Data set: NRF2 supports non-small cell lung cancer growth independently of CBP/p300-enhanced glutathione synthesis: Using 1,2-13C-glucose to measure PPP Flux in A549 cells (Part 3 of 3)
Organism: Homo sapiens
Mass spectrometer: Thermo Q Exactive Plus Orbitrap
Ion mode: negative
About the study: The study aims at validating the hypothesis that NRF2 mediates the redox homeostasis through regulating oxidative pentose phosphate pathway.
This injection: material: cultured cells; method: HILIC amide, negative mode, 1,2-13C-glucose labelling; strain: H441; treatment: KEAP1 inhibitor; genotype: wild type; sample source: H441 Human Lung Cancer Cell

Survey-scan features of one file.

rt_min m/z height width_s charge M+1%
0.83 465.304 3.8e5 4 1 30
0.83 272.883 5.4e5 46 - -
0.84 134.894 6.6e5 4 - -
0.84 486.286 2.6e6 3 1 16
0.85 87.002 9.6e5 1 - -
0.85 98.948 2.9e5 3 - -
0.86 265.148 1.2e6 3 1 13
0.86 114.933 7.1e5 48 - -
0.86 339.200 4.2e5 4 1 22
0.86 169.992 2.9e5 51 - -
0.87 87.002 1.4e6 3 - -
0.87 325.184 1.2e6 4 1 20
0.87 253.083 9.2e5 3 - -
0.87 86.006 3.5e5 4 - -
0.87 248.847 3.0e5 6 - -
0.88 311.169 1.6e6 3 1 17
0.88 212.979 2.4e6 61 - -
0.88 119.016 9.1e5 4 - -
0.88 297.153 9.0e5 3 1 15
0.89 209.085 3.7e5 4 - -
0.90 187.006 3.6e5 3 - -
0.90 172.991 8.9e5 4 1 7
0.91 135.970 2.6e6 4 1 3
0.91 215.002 1.5e6 3 1 8
0.91 182.009 4.4e5 4 - -
0.91 249.100 3.2e5 6 - -
0.91 65.013 2.2e6 10 - -
0.93 61.017 4.3e6 1 - -
0.93 251.096 8.4e5 2 1 10
0.93 209.004 2.8e5 6 - -
0.93 241.011 2.8e5 5 - -
0.93 134.046 1.1e6 18 1 12
0.93 318.905 4.2e5 3 - -
0.94 144.991 5.4e5 3 - -
0.94 148.905 4.1e5 2 - -
0.94 316.908 3.3e5 3 - -
0.94 162.902 3.2e5 3 - -
0.94 114.935 4.4e6 1 - -
0.94 92.995 6.1e5 4 - -
0.95 119.016 9.9e5 23 1 6
0.95 148.906 1.2e6 3 - -
0.95 146.907 2.8e6 2 - -
0.95 237.839 5.1e5 3 - -
0.95 235.841 4.7e5 3 - -
0.95 176.997 3.5e5 6 - -
0.96 269.131 9.9e5 4 1 17
0.96 179.037 4.0e5 119 - -
0.96 126.904 1.6e6 1 - -
0.96 214.832 1.1e6 5 - -
0.97 212.834 1.1e6 5 - -
0.97 125.899 9.2e5 8 - -
0.97 281.249 4.3e5 46 - -
0.97 216.830 4.0e5 5 - -
0.97 223.020 3.4e5 6 - -
0.97 227.038 3.3e5 4 - -
0.97 147.946 1.7e6 6 - -
0.97 89.940 5.3e5 7 - -
0.98 236.879 8.9e5 5 - -
0.98 158.911 6.6e5 6 - -
0.98 68.994 5.6e5 4 - -
0.98 292.802 5.5e5 4 - -
0.98 158.060 5.5e5 2 - -
0.98 374.245 4.7e5 2 - -
0.98 103.955 8.4e5 5 - -
0.98 160.911 7.0e5 5 - -
0.98 105.954 4.6e5 5 - -
0.98 304.770 4.5e5 3 - -
0.98 296.798 3.7e5 3 - -
0.98 149.944 7.7e5 6 - -
0.98 217.835 6.6e5 3 - -
0.98 306.769 4.3e5 3 - -
0.98 224.027 3.5e5 3 - -
0.98 351.221 2.7e5 3 - -
0.99 223.028 2.7e6 2 1 3
0.99 215.837 1.4e6 3 - -
0.99 240.058 8.8e5 2 1 9
0.99 148.006 8.2e5 4 - -
0.99 294.800 7.8e5 4 - -
0.99 428.837 4.9e5 6 - -
0.99 126.904 3.1e6 3 - -
0.99 227.201 2.8e6 3 1 18
0.99 213.022 1.5e6 3 - -
0.99 119.975 1.3e6 4 - -
0.99 426.839 5.2e5 5 - -
1.00 241.217 5.1e5 102 - -
1.00 119.034 3.6e5 13 - -
1.00 181.991 3.3e5 5 - -
1.01 215.002 7.3e5 4 1 10
1.01 132.867 4.0e5 8 - -
1.01 305.082 2.9e5 2 - -
1.01 431.184 2.7e5 3 1 31
1.02 65.013 2.8e6 3 - -
1.02 445.200 9.6e5 2 - -
1.02 448.174 6.9e5 2 - -
1.02 421.156 5.8e5 3 1 20
1.02 148.906 5.0e5 2 - -
1.03 128.996 5.8e5 4 - -
1.03 207.012 3.5e5 3 - -
1.03 248.846 3.3e5 9 - -
1.03 370.916 2.8e5 12 - -
1.03 269.212 2.6e5 6 - -
1.03 117.928 1.5e6 8 - -
1.03 185.027 2.6e5 3 - -
1.03 134.894 1.2e6 5 - -
1.03 137.023 4.9e5 1 - -
1.04 165.040 2.3e6 2 1 5
1.04 347.044 7.6e5 7 2 45
1.04 152.985 2.7e5 3 - -
1.04 115.075 1.5e6 5 1 8
1.04 127.000 1.1e6 11 - -
1.04 255.033 6.8e5 3 1 14
1.04 159.065 6.7e5 4 - -
1.04 225.062 5.6e5 2 - -
1.04 429.073 4.9e5 8 1 37
1.04 269.139 3.8e5 4 - -
1.04 192.981 3.1e5 3 - -
1.04 236.953 2.8e5 5 - -
1.05 401.078 1.2e6 8 1 25
1.05 148.906 4.1e5 3 - -
1.05 155.070 3.1e5 7 - -
1.05 137.023 5.2e5 3 1 11
1.05 310.036 3.0e5 9 - -
1.06 121.028 8.4e5 6 1 10
1.06 153.981 7.8e5 2 - -
1.07 447.135 2.1e6 3 1 23
1.07 82.953 1.9e6 2 - -
1.07 293.176 1.4e6 3 1 19
1.07 248.080 3.6e5 4 2 30
1.07 200.049 3.0e5 2 - -
1.07 151.006 3.1e5 3 - -
1.08 174.022 2.0e6 3 1 7
1.08 157.122 7.8e5 7 - -
1.08 96.959 5.0e5 4 - -
1.09 124.990 2.9e6 4 1 3
1.09 547.081 7.3e5 4 1 22
1.09 82.953 2.0e6 2 - -
1.09 84.950 6.7e5 5 - -
1.09 531.153 6.5e5 4 1 37
1.09 205.159 4.5e5 6 - -
1.09 180.033 3.1e5 3 - -
1.10 61.009 7.4e5 4 - -
1.10 517.138 3.3e5 4 - -
1.10 248.845 3.3e5 3 - -
1.10 158.938 7.9e5 10 - -
1.10 125.899 6.7e5 2 - -
1.10 448.839 3.3e5 3 - -
1.10 65.013 1.7e6 2 - -
1.10 194.082 2.8e5 2 - -
1.11 143.070 4.6e5 11 - -
1.11 249.099 3.3e5 8 - -
1.12 403.189 3.8e5 4 - -
1.12 134.894 2.9e6 6 - -
1.12 204.981 2.3e6 4 1 7
1.12 110.975 1.4e6 3 - -
1.12 136.891 8.6e5 7 - -
1.12 128.941 7.4e5 2 - -
1.12 534.128 5.5e5 2 1 25
1.12 289.959 3.3e5 2 - -
1.12 130.938 2.7e5 3 - -
1.13 135.894 3.2e5 3 - -
1.14 65.013 2.2e6 2 - -
1.14 129.055 5.5e5 58 - -
1.14 71.013 4.4e5 5 - -
1.14 148.906 4.3e5 4 - -
1.14 159.918 3.9e5 2 - -
1.14 115.003 2.2e6 4 1 8
1.14 129.018 8.5e5 4 - -
1.14 162.913 7.1e5 2 1 15
1.14 115.920 7.1e5 2 - -
1.14 182.045 5.0e5 3 1 9
1.14 404.240 3.8e5 2 1 16
1.14 243.899 3.7e5 2 - -
1.14 248.894 3.4e5 2 - -
1.14 248.846 3.0e5 6 - -
1.14 85.028 3.2e5 6 - -
1.14 398.124 2.8e5 2 - -
1.15 353.049 1.1e6 3 1 27
1.15 242.007 4.4e5 2 - -
1.15 562.874 4.2e5 11 - -
1.15 200.129 3.7e5 3 - -
1.15 253.144 3.4e5 2 - -
1.15 225.017 3.2e5 2 - -
1.16 239.032 1.2e6 3 1 8
1.17 560.876 8.4e5 18 1 7
1.17 199.133 2.9e5 47 - -
1.17 750.544 2.7e5 3 - -
1.18 722.514 5.6e5 3 1 47
1.18 428.837 3.8e5 6 - -
1.18 152.918 3.6e5 4 - -
1.18 748.528 2.7e5 3 1 45
1.18 65.013 1.5e6 2 - -
1.18 463.166 1.2e6 2 1 22
1.18 818.593 8.9e5 3 1 55
1.18 150.920 6.6e5 4 - -
1.18 305.763 2.7e5 4 - -
1.19 212.834 2.0e6 6 1 4
1.19 216.830 7.9e5 6 - -
1.19 211.058 5.5e5 3 - -
1.19 346.872 1.5e6 4 - -
1.19 348.870 1.0e6 4 - -
1.19 790.562 5.1e5 2 1 48
1.19 223.798 4.0e5 6 - -
1.19 61.989 3.0e5 3 - -
1.19 221.800 2.9e5 6 - -
1.20 437.802 5.5e5 6 - -
1.20 700.529 5.5e5 3 1 42
1.20 303.765 4.8e5 6 - -
1.20 62.003 4.2e5 6 - -
1.20 792.573 2.8e5 2 1 48
1.20 435.805 4.1e5 6 - -
1.20 219.986 2.8e5 4 - -
1.21 95.951 8.2e5 2 - -
1.21 112.954 4.7e5 2 - -
1.21 764.547 4.7e5 2 1 42
1.21 217.988 5.2e5 4 - -
1.21 742.540 3.9e5 3 - -
1.22 258.960 8.3e5 2 - -
1.22 716.524 6.0e5 2 1 39
1.22 358.886 4.6e5 2 - -
1.22 714.509 3.2e5 2 - -
1.22 285.126 2.0e6 2 1 16
1.22 348.122 6.2e5 2 1 20
1.22 237.062 5.4e5 2 - -
1.22 688.493 2.9e5 2 - -
1.23 148.906 2.7e5 2 - -
1.23 265.075 8.7e5 5 1 13
1.23 267.091 8.4e5 6 1 13
1.24 133.991 1.2e6 3 - -
1.24 171.102 7.6e5 4 - -
1.24 154.993 6.2e5 3 - -
1.24 215.014 4.8e5 3 - -
1.24 147.011 4.1e5 2 - -
1.24 185.118 3.1e5 54 - -
1.24 173.118 2.3e6 2 1 10
1.24 396.087 2.1e6 1 1 19
1.24 479.161 1.2e6 2 1 24
1.24 94.994 6.9e5 2 - -
1.25 289.102 1.7e6 2 1 15
1.25 242.176 1.1e6 2 1 17
1.25 127.896 5.9e5 14 - -
1.25 123.901 4.0e6 14 1 2
1.25 134.894 1.7e6 2 - -
1.25 761.582 1.6e6 2 1 50
1.25 528.274 5.7e5 2 1 26
1.25 255.114 5.0e5 1 1 21
1.25 157.086 4.4e5 18 - -
1.25 123.055 3.6e5 99 - -
1.25 450.154 2.9e5 2 - -
1.26 307.112 1.3e6 3 1 15
1.26 433.017 5.9e5 2 1 26
1.26 582.378 2.9e5 1 1 32
1.26 370.108 1.1e6 2 1 18
1.26 134.894 4.7e6 1 - -
1.26 136.891 1.5e6 1 - -
1.26 135.894 4.6e5 2 - -
1.26 436.284 3.5e5 2 1 20
1.26 91.938 2.9e5 7 - -
1.27 425.124 7.1e5 3 1 23
1.27 398.124 4.7e5 2 - -
1.27 330.032 4.5e5 3 - -
1.27 554.347 4.5e5 2 1 44
1.28 146.965 4.0e6 6 - -
1.28 134.894 1.6e6 2 - -
1.28 187.061 1.5e6 6 1 10
1.28 235.953 2.9e5 6 - -
1.28 347.044 9.1e5 5 2 44
1.28 249.025 2.8e5 7 - -
1.29 125.060 4.6e5 6 - -
1.29 136.990 3.0e6 7 - -
1.29 142.019 3.0e5 37 - -
1.30 122.975 9.6e5 10 - -
1.30 89.940 5.2e5 10 - -
1.30 148.906 4.2e5 4 - -
1.30 139.998 3.0e5 6 - -
1.30 208.934 5.1e5 5 - -
1.30 196.994 3.1e5 6 - -
1.31 115.039 2.3e6 2 - -
1.31 119.016 1.1e6 18 - -
1.31 185.154 4.3e5 102 - -
1.31 236.953 2.9e5 7 - -
1.31 145.050 2.7e5 9 - -
1.31 172.957 1.2e6 6 - -
1.31 127.000 8.4e5 6 - -
1.31 134.046 7.9e5 14 - -
1.31 272.883 4.5e5 6 - -
1.32 194.905 3.0e6 6 - -
1.32 65.013 2.4e6 7 - -
1.32 118.926 4.8e5 6 - -
1.32 119.034 4.2e5 41 - -
1.32 87.007 8.5e5 2 - -
1.32 222.077 6.1e5 5 1 16
1.32 232.925 5.9e5 6 - -
1.32 132.867 3.5e5 8 - -
1.32 249.100 2.9e5 12 - -
1.33 129.055 2.1e6 2 - -
1.33 154.946 2.7e5 6 - -
1.33 121.028 9.9e5 4 - -
1.34 256.961 3.0e5 7 - -
1.34 173.045 5.7e5 10 - -
1.34 408.164 5.6e5 19 1 11
1.34 269.249 5.4e5 123 - -
1.34 112.984 5.4e5 6 - -
1.34 195.905 4.7e5 6 - -
1.34 148.906 4.6e5 1 - -
1.34 311.296 3.2e5 37 - -
1.35 115.039 2.2e6 6 - -
1.35 146.907 1.0e6 7 - -
1.35 78.918 8.5e5 1 - -
1.35 213.149 2.6e5 51 - -
1.35 213.186 4.6e5 124 - -
1.35 371.255 2.9e5 6 - -
1.37 140.985 6.7e5 14 - -
1.37 125.899 3.1e5 1 - -
1.37 248.846 3.2e5 6 - -
1.37 259.731 2.6e5 6 - -
1.38 134.894 1.7e6 1 - -
1.38 163.896 1.0e6 11 - -
1.38 252.884 8.9e5 11 - -
1.38 165.894 9.6e5 12 - -
1.38 254.882 7.9e5 11 - -
1.39 121.028 1.1e6 3 - -
1.40 182.824 9.4e5 9 - -
1.40 184.822 4.6e5 9 - -
1.41 134.894 1.9e6 3 - -
1.41 146.907 8.1e5 4 - -
1.41 249.100 3.5e5 5 - -
1.42 220.766 3.1e5 11 - -
1.42 264.945 3.0e5 2 - -
1.43 171.847 1.9e6 12 - -
1.43 112.998 7.7e5 4 - -
1.43 134.046 6.2e5 11 - -
1.43 250.166 2.9e5 12 - -
1.44 272.069 3.0e5 7 - -
1.44 256.784 1.0e6 11 - -
1.44 222.764 6.5e5 12 - -
1.44 297.280 3.4e5 115 - -
1.44 167.851 4.4e6 12 - -
1.44 155.001 2.5e6 68 - -
1.44 179.844 9.1e5 9 - -
1.44 181.841 8.3e5 9 - -
1.44 305.679 4.9e5 9 - -
1.44 176.849 4.1e5 9 - -
1.44 351.995 3.5e5 7 - -
1.44 270.071 3.2e5 7 - -
1.45 65.013 3.4e6 2 - -
1.45 260.780 1.1e6 12 - -
1.45 156.990 5.3e5 102 - -
1.45 91.029 3.7e5 34 - -
1.45 248.846 3.2e5 6 - -
1.45 392.820 1.9e6 10 - -
1.45 390.821 1.4e6 10 - -
1.45 394.817 5.4e5 11 - -
1.45 224.763 5.1e5 11 - -
1.45 125.899 2.7e5 6 - -
1.46 258.782 1.9e6 12 - -
1.46 311.698 6.1e5 8 - -
1.46 313.696 5.0e5 9 - -
1.46 303.681 8.6e5 9 - -
1.47 301.683 7.4e5 10 - -
1.48 146.907 7.1e5 2 - -
1.48 61.987 2.8e6 1 - -
1.48 168.998 6.0e5 10 - -
1.49 154.993 3.6e5 27 - -
1.49 61.987 2.7e6 1 - -
1.50 134.894 2.1e6 2 - -
1.50 346.962 2.7e5 12 - -
1.54 347.044 8.4e5 16 2 44
1.54 99.044 7.7e5 4 - -
1.54 249.100 3.4e5 10 - -
1.54 134.894 2.4e6 3 - -
1.55 123.901 1.4e6 11 - -
1.55 160.934 2.9e5 20 - -
1.56 158.938 9.8e5 21 - -
1.57 134.894 2.4e6 3 - -
1.57 117.927 1.7e6 5 1 9
1.57 111.019 1.6e6 4 1 7
1.57 65.013 1.6e6 1 - -
1.57 148.906 4.6e5 15 - -
1.57 307.112 4.0e5 11 1 20
1.57 761.582 3.2e5 8 - -
1.59 65.013 2.0e6 2 - -
1.59 134.046 6.1e5 3 - -
1.59 100.003 2.8e5 4 - -
1.59 166.050 2.3e6 5 - -
1.59 135.970 8.5e5 17 - -
1.61 172.957 9.4e5 8 - -
1.61 148.906 4.7e5 2 - -
1.61 232.925 4.1e5 7 - -
1.61 157.050 2.6e5 15 - -
1.62 127.000 8.3e5 7 - -
1.62 275.069 8.2e5 11 1 14
1.62 112.984 6.4e5 45 - -
1.62 208.934 4.0e5 16 - -
1.62 117.928 8.9e5 2 - -
1.62 272.883 2.7e5 17 - -
1.63 65.013 2.3e6 2 - -
1.63 90.018 4.4e6 1 - -
1.63 119.016 1.0e6 33 - -
1.63 131.034 1.0e6 12 1 11
1.63 89.051 5.0e5 14 - -
